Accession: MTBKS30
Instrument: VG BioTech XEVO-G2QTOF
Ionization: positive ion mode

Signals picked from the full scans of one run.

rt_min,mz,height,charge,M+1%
0.74,316.955,6.5e2,-,-
0.74,315.954,4.7e2,-,-
0.74,727.867,3.9e2,1,45
0.74,94.546,3.8e2,-,-
0.74,414.912,3.7e2,-,-
0.74,613.904,2.9e2,-,-
0.74,754.850,5.0e2,1,54
0.74,869.846,4.4e2,-,-
0.74,468.923,3.2e2,-,-
0.74,699.874,3.2e2,-,-
0.74,756.860,2.9e2,-,-
0.75,228.968,6.3e2,-,-
0.75,453.903,5.3e2,1,37
0.75,413.867,4.9e2,-,-
0.75,309.974,3.8e2,-,-
0.75,74.529,3.4e2,-,-
0.75,752.862,3.0e2,-,-
0.75,106.004,6.1e2,-,-
0.75,198.936,4.4e2,-,-
0.75,423.951,4.3e2,-,-
0.75,123.040,3.8e2,-,-
0.75,927.842,3.6e2,-,-
0.75,172.976,2.9e2,-,-
0.75,241.951,2.9e2,-,-
0.75,240.953,6.9e2,-,-
0.75,271.948,6.7e2,-,-
0.75,66.019,5.6e2,-,-
0.75,868.841,4.8e2,-,-
0.75,267.015,4.2e2,-,-
0.75,423.957,4.1e2,-,-
0.75,100.024,3.6e2,-,-
0.75,696.864,3.4e2,2,52
0.75,626.881,2.9e2,1,50
0.75,867.846,2.9e2,-,-
0.75,613.890,7.4e2,-,-
0.75,451.904,6.9e2,-,-
0.75,585.898,4.7e2,-,-
0.75,643.901,3.6e2,-,-
0.75,266.013,3.3e2,-,-
0.76,243.001,6.9e2,-,-
0.76,297.942,6.1e2,-,-
0.76,468.913,5.9e2,-,-
0.76,355.936,5.0e2,-,-
0.76,868.856,5.0e2,-,-
0.76,841.844,3.6e2,-,-
0.76,355.931,5.8e2,-,-
0.76,469.914,4.9e2,-,-
0.76,584.904,4.7e2,1,40
0.76,726.860,3.7e2,-,-
0.76,337.970,3.5e2,-,-
0.76,645.880,3.0e2,-,-
0.76,356.934,5.7e2,-,-
0.76,870.846,4.3e2,1,71
0.76,586.892,3.9e2,-,-
0.76,130.965,3.7e2,-,-
0.76,95.044,3.4e2,-,-
0.76,755.882,3.0e2,-,-
0.76,213.918,2.9e2,-,-
0.76,497.910,7.0e2,-,-
0.76,451.901,6.7e2,-,-
0.76,414.873,3.4e2,-,-
0.76,527.904,6.1e2,-,-
0.76,470.915,4.4e2,-,-
0.76,644.874,6.0e2,-,-
0.76,160.993,5.3e2,-,-
0.76,656.870,4.2e2,-,-
0.77,450.904,7.6e2,-,-
0.77,288.955,6.1e2,-,-
0.77,312.922,3.1e2,1,33
0.77,158.012,6.3e2,-,-
0.77,583.904,4.1e2,-,-
0.77,74.032,3.7e2,-,-
0.77,415.873,3.6e2,-,-
0.77,271.945,7.0e2,-,-
0.77,413.875,6.2e2,-,-
0.77,611.880,3.5e2,-,-
0.77,227.986,5.5e2,-,-
0.77,613.883,4.7e2,-,-
0.77,754.870,3.5e2,-,-
0.77,254.945,3.3e2,-,-
0.77,411.908,3.0e2,-,-
0.77,414.917,2.9e2,-,-
0.77,584.900,6.6e2,-,-
0.77,125.986,6.5e2,-,-
0.77,452.890,4.7e2,-,-
0.77,528.899,4.6e2,-,-
0.77,239.966,4.3e2,-,-
0.77,186.958,3.9e2,-,-
0.78,584.880,4.9e2,-,-
0.78,140.962,4.0e2,-,-
0.78,272.940,3.6e2,-,-
0.78,643.868,3.5e2,-,-
0.78,656.858,3.1e2,-,-
0.78,316.949,4.3e2,-,-
0.78,265.013,7.3e2,-,-
0.78,216.949,5.2e2,-,-
0.78,386.922,4.2e2,-,-
0.78,157.018,3.0e2,-,-
0.78,129.138,6.1e2,-,-
0.78,288.960,5.3e2,-,-
